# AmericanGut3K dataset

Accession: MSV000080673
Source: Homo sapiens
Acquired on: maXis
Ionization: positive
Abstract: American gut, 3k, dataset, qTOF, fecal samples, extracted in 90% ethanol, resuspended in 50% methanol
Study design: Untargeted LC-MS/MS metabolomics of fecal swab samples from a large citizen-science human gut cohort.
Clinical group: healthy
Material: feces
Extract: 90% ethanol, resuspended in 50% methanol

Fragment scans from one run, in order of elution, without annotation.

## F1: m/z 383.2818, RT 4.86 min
peak_mz	Relative intensity
81.0685	29
89.0608	45
104.0142	21
171.0838	29
171.1382	999
172.1415	180
205.1709	24
263.1612	20
321.1711	32
353.3580	23
365.2529	128

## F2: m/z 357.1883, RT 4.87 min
peak_mz	Relative intensity
147.1133	55
155.0677	39
171.1367	49
190.9468	39
199.9666	55
213.0738	43
245.1903	57
245.2198	43
299.1764	82
300.1904	55
333.8619	45
354.0793	43
354.7563	33
355.2413	62
357.1889	999

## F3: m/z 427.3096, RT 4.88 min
peak_mz	Relative intensity
99.0877	39
171.1386	999
172.1427	115
287.0443	25
392.1766	25
409.2810	220
411.3305	24
427.3080	43

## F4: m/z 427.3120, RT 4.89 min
peak_mz	Relative intensity
171.1376	999
172.1413	121
343.1346	25
409.2818	134
410.2775	32
427.3060	51

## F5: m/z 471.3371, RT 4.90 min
peak_mz	Relative intensity
89.0598	47
133.0868	43
171.1377	999
172.1415	125
221.1368	21
453.3073	196
454.3062	59
471.3359	50

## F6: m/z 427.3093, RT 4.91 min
peak_mz	Relative intensity
95.0843	26
133.0648	80
143.0319	25
145.0496	22
170.8717	40
171.1379	999
172.1354	35
173.1218	26
173.1422	72
226.9969	27
233.1050	26
259.1336	26
273.1121	21
319.2216	23
381.1198	36
389.2268	27
402.1676	48
407.0312	25
409.2805	137
410.2680	21
425.2274	44
425.2747	22

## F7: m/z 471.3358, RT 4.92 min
peak_mz	Relative intensity
89.0595	32
133.0852	40
171.1379	999
172.1427	125
453.3046	132
454.3084	36
471.3340	39

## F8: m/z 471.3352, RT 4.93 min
peak_mz	Relative intensity
145.0475	21
171.1071	20
171.1377	999
172.1418	91
178.1162	24
453.3061	177
454.3114	59
455.3232	44
469.2396	45
471.3388	90

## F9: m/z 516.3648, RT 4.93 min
peak_mz	Relative intensity
89.0597	23
133.0847	52
171.1376	999
172.1414	112
497.3298	156
498.3354	47
514.3579	185

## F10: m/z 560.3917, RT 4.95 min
peak_mz	Relative intensity
89.0592	30
133.0855	41
171.1375	999
172.1411	91
541.3593	135
542.3570	30
558.3846	300
560.3951	22

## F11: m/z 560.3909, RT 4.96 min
peak_mz	Relative intensity
89.0587	27
133.0853	35
171.1379	999
172.1416	44
177.1104	38
303.2133	22
419.2222	44
541.3585	181
542.3649	28
558.3835	378

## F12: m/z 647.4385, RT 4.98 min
peak_mz	Relative intensity
89.0594	66
133.0878	51
171.1379	999
172.1403	112
507.2852	22
629.4107	97
630.4192	41
644.0199	26
647.4409	148

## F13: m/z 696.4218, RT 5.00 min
peak_mz	Relative intensity
141.0499	17
172.1372	14
241.0210	17
289.1619	15
305.2064	16
375.2019	16
389.0383	17
391.1465	29
394.2823	15
397.2029	15
448.2332	18
551.3003	94
633.3052	14
671.2943	17
675.3279	18
683.8511	22
686.3959	19
692.3105	17
693.2941	15
694.4500	22
694.8227	27
696.4210	999

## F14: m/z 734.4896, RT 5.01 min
peak_mz	Relative intensity
89.0614	45
133.0860	103
161.0765	20
170.1280	20
171.1379	999
172.1399	96
177.1210	30
243.0702	22
343.1319	45
397.1850	22
407.1663	23
409.1516	23
412.1032	23
428.1497	28
460.1939	21
613.4270	21
687.2166	22
687.2849	37
691.7813	24
717.4589	53
718.4786	24
734.4937	503

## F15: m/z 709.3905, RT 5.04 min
peak_mz	Relative intensity
115.0529	70
177.0887	63
193.0508	70
237.0770	84
243.1523	58
291.1696	70
305.1902	58
323.0051	75
335.2041	77
352.2030	58
407.1917	58
457.1960	72
518.2296	61
533.3489	98
590.4824	68
648.3035	61
651.3920	180
660.2595	61
669.3469	61
706.3201	77
707.4434	63
709.3989	999

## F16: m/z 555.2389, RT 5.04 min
peak_mz	Relative intensity
117.0686	159
131.0836	75
143.0324	95
145.0998	122
163.1113	95
173.1338	257
188.1644	80
225.0042	127
233.1619	100
275.1789	82
333.1972	80
343.1505	90
347.2046	75
432.2618	77
435.2066	202
436.2100	80
493.2389	137
495.2197	167
515.2234	87
552.2471	214
553.2607	399
555.2464	999

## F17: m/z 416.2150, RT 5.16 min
peak_mz	Relative intensity
91.0559	25
111.0431	29
117.0684	38
119.0852	999
120.0882	180
129.0572	23
133.0660	32
135.0803	170
233.1149	23
409.1544	32
416.2144	23

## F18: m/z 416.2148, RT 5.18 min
peak_mz	Relative intensity
119.0844	999
120.0889	111
121.0909	31
129.0559	39
135.0805	143
389.1830	29

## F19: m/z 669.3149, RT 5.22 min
peak_mz	Relative intensity
110.0644	48
129.0686	57
215.1712	50
258.0885	48
343.1342	63
357.1466	999
357.4128	51
358.1503	223
359.1395	89
375.0172	51
375.1740	45
411.1968	50
429.0002	46
455.3387	74
487.2290	45
489.3474	101
490.3417	65
531.3433	46
571.3362	103
572.3441	70
589.3594	81
665.3190	46

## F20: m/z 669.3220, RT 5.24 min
peak_mz	Relative intensity
83.0846	60
140.0725	60
143.0357	51
189.1134	67
227.0035	60
233.1571	83
286.9534	74
339.1693	67
349.1790	55
357.0475	71
357.1459	999
358.1512	189
405.1956	71
489.3290	58
527.1208	81
551.2334	53
571.3409	134
622.0263	92
629.2625	71
637.3016	53
640.3596	76
666.4290	58

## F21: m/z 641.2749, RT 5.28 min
peak_mz	Relative intensity
133.0845	141
159.0799	102
169.1566	102
171.1184	170
199.1506	360
333.1234	105
399.1689	95
399.2280	92
459.2235	144
461.2154	233
519.2546	154
520.6181	121
521.2308	256
579.2720	239
581.2654	151
583.2695	88
584.5529	102
597.6965	102
631.7065	95
639.2948	786
639.4359	131
641.2804	999

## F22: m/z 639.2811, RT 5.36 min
peak_mz	Relative intensity
83.0850	438
91.0669	479
105.0408	397
149.0972	479
159.0107	411
199.1450	533
282.1913	411
295.1699	575
313.1785	451
331.2083	451
341.1668	588
345.2393	479
371.3084	479
399.2091	725
459.2375	999
517.2602	561
519.2545	493
520.2623	465
528.9518	493
579.2834	533
581.2562	766
605.6934	411

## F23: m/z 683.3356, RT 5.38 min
peak_mz	Relative intensity
171.1181	77
177.1606	86
242.1995	67
295.1786	98
296.1801	81
312.6992	86
335.1661	172
337.8484	89
338.1123	81
352.3164	77
357.1477	999
358.1461	158
370.2619	81
371.1605	630
372.1736	91
373.1126	137
373.1767	149
374.1693	74
506.2966	72
573.8787	98
681.2943	117
683.3297	93

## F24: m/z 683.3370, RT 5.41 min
peak_mz	Relative intensity
147.9787	72
173.1307	99
180.0024	78
289.1838	75
321.1316	78
335.1666	87
353.1644	72
357.1489	999
358.1450	108
359.1415	84
371.1034	135
371.1640	652
372.1655	170
373.1708	117
374.1574	78
423.1727	84
485.2419	72
529.2780	72
550.2860	84
621.3030	72
681.3167	78
681.4079	93

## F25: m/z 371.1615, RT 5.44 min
peak_mz	Relative intensity
91.0611	106
94.0327	76
109.0986	60
136.0830	49
151.0613	69
186.1335	83
212.9189	65
225.0885	65
256.9976	44
257.0742	44
272.9413	72
277.0016	44
280.8252	51
287.9477	44
291.0279	49
291.1701	60
313.2241	79
329.1981	74
338.9450	55
346.2177	92
352.3104	60
371.1626	999

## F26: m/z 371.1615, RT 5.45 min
peak_mz	Relative intensity
116.0020	85
117.0659	82
132.0828	56
147.0632	53
197.1073	82
230.9352	59
253.1953	103
261.2154	68
292.1777	62
307.9596	59
347.2024	62
352.2533	56
369.2024	112
371.1624	999

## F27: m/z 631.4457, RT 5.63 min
peak_mz	Relative intensity
133.0859	52
199.1297	28
199.1683	999
200.1711	169
613.4128	64
614.4185	74
631.4423	102

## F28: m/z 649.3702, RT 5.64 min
peak_mz	Relative intensity
90.0631	35
95.0840	76
121.1021	42
159.1163	42
171.1394	35
203.1512	35
203.1744	59
233.1521	36
275.1050	54
286.2080	42
287.2274	35
335.2291	46
345.2129	85
363.1550	47
364.1760	38
379.2173	39
512.3654	36
604.7892	46
615.2068	36
646.9997	38
647.4340	105
649.3795	999

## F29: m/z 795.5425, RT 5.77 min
peak_mz	Relative intensity
93.0723	77
173.0195	62
220.1437	52
239.0882	56
266.9559	52
330.2014	84
405.7040	54
413.7667	60
454.3288	62
455.3186	60
467.2693	82
471.0985	51
508.1163	77
509.1899	58
535.3250	77
705.4058	51
780.3661	52
787.1038	67
787.4081	51
791.3961	60
792.1188	66
795.5494	999

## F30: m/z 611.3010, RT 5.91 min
peak_mz	Relative intensity
87.0408	41
121.0988	56
131.0844	32
146.0875	33
151.0842	34
173.1302	42
281.1560	34
324.7346	34
329.2686	33
369.2357	46
372.2177	51
429.2584	55
431.2404	128
489.2886	77
491.2700	143
549.3066	67
550.3008	37
551.2826	228
552.2914	65
608.2988	45
609.3243	436
611.3072	999

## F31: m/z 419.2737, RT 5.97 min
peak_mz	Relative intensity
96.0872	73
105.0670	59
161.1354	59
176.9387	50
178.1613	50
179.0260	62
205.0166	76
221.2200	78
227.2008	134
232.9061	62
247.1695	64
298.2065	62
321.2366	101
334.1883	98
343.3317	76
359.3425	73
374.3123	50
376.9968	53
402.2453	64
415.1793	81
417.2414	73
419.2767	999

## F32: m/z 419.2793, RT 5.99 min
peak_mz	Relative intensity
86.9912	109
95.0718	84
121.0997	64
135.1153	112
136.0421	67
222.0181	70
235.2064	76
258.9957	59
277.0133	56
281.2448	90
304.0703	59
347.3481	73
385.3594	84
392.1405	59
398.1681	67
399.3281	62
404.4951	67
415.1862	73
417.1917	73
417.3078	92
417.4232	92
419.2731	999

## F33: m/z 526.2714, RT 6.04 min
peak_mz	Relative intensity
105.0670	73
119.0816	147
133.1001	236
135.1176	112
147.1131	129
203.1813	796
204.1866	91
272.1767	83
283.1213	77
285.1825	139
341.3118	75
342.3041	89
345.2015	75
354.6616	77
403.2612	79
404.2457	70
405.2215	267
463.2683	110
465.2499	605
466.2616	108
523.2964	462
526.2734	999

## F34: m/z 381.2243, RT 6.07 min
peak_mz	Relative intensity
81.0694	74
95.0864	77
123.1183	63
149.0953	94
151.0341	71
165.1576	63
185.0211	74
203.0968	88
211.1465	63
221.1192	65
239.1464	80
243.1450	171
257.0400	68
261.1827	77
266.2368	94
302.7438	100
321.2045	276
341.2111	233
342.2107	65
358.0619	74
379.1888	65
381.2275	999

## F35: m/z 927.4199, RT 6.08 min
peak_mz	Relative intensity
131.0894	75
143.0875	75
176.9786	66
236.1547	96
305.2281	141
365.2464	141
443.2727	81
445.2806	77
447.7408	67
525.2673	69
687.3423	69
742.9971	67
748.3575	114
807.3899	66
865.4058	143
866.4313	73
867.4115	216
868.4069	149
923.0692	67
923.5228	89
925.4470	656
927.4237	999

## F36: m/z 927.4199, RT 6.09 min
peak_mz	Relative intensity
133.1011	57
161.1311	72
171.1145	67
173.1256	64
221.1379	61
227.1767	63
299.1941	50
305.2329	88
385.1896	45
407.2065	66
445.7639	49
462.7822	61
573.2686	46
595.9371	48
597.0697	45
747.3487	77
867.4035	80
868.4003	98
868.6860	58
924.4742	45
925.4381	299
927.4224	999

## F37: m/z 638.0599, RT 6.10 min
peak_mz	Relative intensity
85.1011	559
89.0611	515
128.1570	289
133.0870	999
139.1572	364
165.0894	302
292.8507	276
297.2417	515
325.1873	396
336.2698	270
407.2079	295
451.2252	364
455.2816	371
539.2760	320
548.0200	276
616.6472	276
630.7315	289
634.9174	396
635.3485	685
635.4017	358
636.3967	289
638.0668	478

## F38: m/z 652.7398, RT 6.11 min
peak_mz	Relative intensity
85.1033	419
89.0597	759
133.0850	999
144.0726	280
149.0945	166
155.0989	223
166.0907	265
168.1108	177
177.1114	579
210.1178	277
221.1362	391
232.1342	208
265.1642	231
307.8529	200
311.2025	251
407.2043	248
593.3678	171
645.7356	168
647.3430	180
647.3871	245
650.7442	788
651.0806	799

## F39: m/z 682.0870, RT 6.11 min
peak_mz	Relative intensity
85.1008	321
133.0832	999
147.0793	278
166.0886	507
200.0907	450
213.1634	321
221.1383	600
248.2102	285
291.2283	614
300.2544	293
407.2100	478
424.1860	385
451.2234	364
635.0577	278
660.0377	285
674.2145	285
675.4243	293
677.0853	285
678.7520	285
679.4089	542
680.1002	428
680.4255	514

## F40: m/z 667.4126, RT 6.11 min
peak_mz	Relative intensity
89.0587	593
102.0692	187
124.0778	174
127.1438	181
133.0848	882
134.0882	159
146.0951	327
166.0893	422
177.1139	612
188.1050	146
243.1471	181
289.6869	168
291.2346	292
292.2298	219
451.2309	285
539.2877	168
609.3226	165
618.0299	190
664.4435	178
665.4154	238
665.7549	355
667.4113	999

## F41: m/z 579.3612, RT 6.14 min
peak_mz	Relative intensity
89.0589	605
121.0644	297
127.1490	247
133.0844	999
144.0779	404
166.0892	251
177.1118	593
188.1068	245
210.1161	379
227.2034	274
232.1317	299
247.2082	309
265.1669	255
291.2328	305
311.2065	222
407.2039	288
495.2600	192
569.3178	229
571.6976	214
577.3792	200
577.7015	299
579.3647	274

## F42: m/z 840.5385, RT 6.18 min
peak_mz	Relative intensity
227.2004	59
228.2019	23
229.2078	13
247.2044	13
291.2323	14
639.3546	34
836.5964	16
837.0305	12
837.4479	14
837.5123	80
838.0111	78
838.5029	34
839.0042	14
840.5362	999

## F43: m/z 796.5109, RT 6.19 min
peak_mz	Relative intensity
89.0590	21
133.0848	28
227.1998	25
228.2047	15
595.3391	19
792.5667	15
793.4763	173
793.5550	14
793.9781	140
794.4744	51
794.9815	44
796.5106	999

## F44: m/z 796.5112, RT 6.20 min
peak_mz	Relative intensity
227.2004	35
228.2047	32
595.3322	35
792.5622	22
793.4758	65
793.9805	51
794.4791	30
794.9786	13
796.5117	999

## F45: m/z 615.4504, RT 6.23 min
peak_mz	Relative intensity
89.0595	54
133.0854	64
177.1122	26
227.2003	999
228.2044	154
597.4219	111
598.4254	36
615.4503	114

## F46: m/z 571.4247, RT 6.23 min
peak_mz	Relative intensity
89.0586	46
133.0853	45
177.1125	26
227.2003	999
228.2037	134
553.3944	137
554.3970	42
571.4257	85

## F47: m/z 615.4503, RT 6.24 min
peak_mz	Relative intensity
89.0591	43
133.0854	43
177.1118	28
227.2003	999
228.2037	139
597.4208	195
598.4246	62
615.4517	195

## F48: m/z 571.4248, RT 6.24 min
peak_mz	Relative intensity
89.0595	45
133.0857	40
227.2003	999
228.2035	158
553.3940	151
554.3979	47
571.4252	88

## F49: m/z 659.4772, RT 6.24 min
peak_mz	Relative intensity
89.0592	56
133.0846	54
177.1127	27
227.2006	999
228.2038	155
229.2092	24
463.2508	24
641.4459	92
642.4532	38
659.4782	155

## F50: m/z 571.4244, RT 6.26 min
peak_mz	Relative intensity
89.0586	45
133.0858	46
177.1125	26
227.2005	999
228.2041	143
553.3937	154
554.3979	50
571.4241	103

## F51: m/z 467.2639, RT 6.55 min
peak_mz	Relative intensity
79.0518	93
85.1004	56
121.1023	93
133.0601	50
135.1154	80
145.0994	55
153.1142	55
205.1936	85
206.2047	78
295.3202	88
343.2330	63
345.2386	86
347.2329	75
353.0654	50
365.2608	80
407.1904	63
407.2442	154
443.2393	50
448.3105	56
464.7447	51
465.2831	85
467.2645	999

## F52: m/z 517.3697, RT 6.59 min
peak_mz	Relative intensity
91.0565	40
95.0498	31
102.0659	38
206.1021	22
237.0994	27
247.0966	30
257.2230	22
258.0152	38
261.2213	24
282.7249	47
289.2597	34
314.1931	25
343.2614	31
369.1506	27
377.2452	25
401.0957	31
450.0672	29
499.2990	31
499.7137	37
514.8215	33
515.2821	27
517.3715	999

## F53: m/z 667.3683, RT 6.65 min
peak_mz	Relative intensity
151.1007	52
176.1539	62
277.1091	52
286.2661	62
307.2628	93
325.2632	60
370.3015	60
427.2912	53
485.3156	62
487.3123	102
547.3344	144
548.3339	73
607.3513	262
608.3497	157
658.7401	56
663.4585	134
664.4423	79
664.4742	158
665.3188	57
665.3863	237
665.4648	55
667.3718	999

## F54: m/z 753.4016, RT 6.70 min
peak_mz	Relative intensity
146.1065	73
161.1291	79
265.1761	58
453.2966	147
511.9521	57
513.3181	192
572.3510	58
573.3296	111
576.3825	67
633.3155	60
633.3741	132
634.3729	93
691.4053	73
693.3196	61
693.3736	343
694.3897	153
749.4734	163
750.4802	72
751.3510	73
751.4244	316
751.5341	246
753.4014	999

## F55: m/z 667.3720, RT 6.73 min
peak_mz	Relative intensity
147.0869	35
217.1880	35
269.2338	31
285.2555	69
312.1865	28
312.9672	29
427.2826	58
487.3047	75
488.3181	28
505.3622	36
545.3447	48
547.3268	163
548.3298	41
607.3428	119
608.3510	62
646.4084	36
663.4449	48
664.4642	118
665.0938	65
665.3866	274
665.4904	45
667.3668	999

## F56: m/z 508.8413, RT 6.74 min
peak_mz	Relative intensity
97.9560	78
99.1179	70
133.0833	158
143.1439	67
161.1442	88
166.0858	101
183.1989	78
188.1021	176
210.1076	93
227.1983	288
238.1271	78
255.2317	999
256.2261	80
299.1790	83
377.1984	83
415.2527	78
447.2742	106
449.2727	130
500.3166	80
506.2998	73
506.4143	73
507.2908	641

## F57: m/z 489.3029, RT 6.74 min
peak_mz	Relative intensity
89.0573	79
95.0810	66
133.0820	100
141.8949	56
157.0859	46
166.0921	44
199.0911	51
210.1133	50
221.1983	50
233.2232	94
255.2350	607
256.2353	402
293.2411	46
353.2665	106
413.2994	88
453.7939	65
478.3135	146
478.8150	63
487.2230	45
487.3595	876
487.4469	50
489.3040	999

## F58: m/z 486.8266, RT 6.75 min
peak_mz	Relative intensity
81.0325	104
161.1289	60
184.8856	118
203.1808	65
210.1095	60
210.1875	76
221.1387	81
227.1949	65
232.1287	67
255.2312	999
256.2346	130
273.2619	127
275.2013	74
320.1853	74
353.2629	76
365.2685	69
377.1963	76
413.2473	95
445.7955	74
478.3083	69
485.1921	72
485.2885	164

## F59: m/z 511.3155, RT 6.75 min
peak_mz	Relative intensity
85.0860	64
99.0876	76
133.0857	123
151.0775	92
175.1456	109
193.1507	66
201.1609	60
208.1419	60
215.1459	70
227.2005	249
233.0943	58
238.9990	60
244.1862	80
255.2308	321
256.2312	125
275.1082	80
276.1600	60
339.2054	55
367.1323	64
367.3525	62
493.2982	55
511.3162	999

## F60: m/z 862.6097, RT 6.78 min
peak_mz	Relative intensity
89.0589	25
133.0854	63
178.1158	20
255.2312	999
256.2362	146
257.2376	23
299.2554	29
639.3600	27
859.5073	21
862.6094	307

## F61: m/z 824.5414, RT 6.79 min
peak_mz	Relative intensity
255.2343	26
256.2330	22
595.3322	32
820.5839	17
824.5421	999

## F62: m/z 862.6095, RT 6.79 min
peak_mz	Relative intensity
89.0588	80
133.0845	106
177.1126	41
221.1370	21
255.2320	999
256.2353	151
845.5862	20
858.5538	21
859.4907	26
862.6091	355

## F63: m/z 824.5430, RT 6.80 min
peak_mz	Relative intensity
255.2329	36
256.2374	25
257.2358	17
595.3306	20
820.6019	21
824.5425	999
